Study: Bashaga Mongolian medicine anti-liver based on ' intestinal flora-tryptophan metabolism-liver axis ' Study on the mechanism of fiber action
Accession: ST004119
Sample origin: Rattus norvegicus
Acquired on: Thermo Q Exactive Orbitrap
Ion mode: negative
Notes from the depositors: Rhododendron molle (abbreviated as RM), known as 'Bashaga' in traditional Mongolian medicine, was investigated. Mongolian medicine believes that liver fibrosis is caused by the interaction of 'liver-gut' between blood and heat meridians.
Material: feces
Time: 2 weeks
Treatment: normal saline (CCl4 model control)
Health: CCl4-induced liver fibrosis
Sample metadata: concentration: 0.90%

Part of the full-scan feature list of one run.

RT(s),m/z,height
266,861.2450,2.4e5
266,675.3065,2.1e5
266,763.2957,1.2e5
266,685.2537,1.0e5
266,644.1977,1.0e5
266,523.3047,9.5e4
266,321.1707,9.0e4
266,537.2531,8.3e4
266,417.2646,7.6e4
266,345.1711,7.0e4
266,421.2230,6.3e4
266,481.2799,5.8e4
266,425.2545,5.4e4
268,453.2627,3.4e5
268,379.2125,2.8e5
268,477.3224,2.7e5
268,543.3117,2.3e5
268,339.1271,1.9e5
268,399.2370,1.6e5
268,286.6221,1.3e5
268,394.2444,1.2e5
268,465.2862,1.0e5
268,509.3481,9.5e4
268,385.1679,7.9e4
268,371.1532,7.8e4
268,523.3637,7.3e4
268,375.2178,7.2e4
268,559.3487,6.3e4
268,416.2270,6.0e4
268,553.3388,5.4e4
268,397.2596,5.1e4
268,567.3535,2.8e4
270,299.1863,3.5e5
270,463.3069,3.3e5
270,333.2073,2.2e5
270,287.0924,1.8e5
270,369.1377,1.7e5
270,535.2736,1.6e5
270,366.2365,1.5e5
270,397.1682,1.5e5
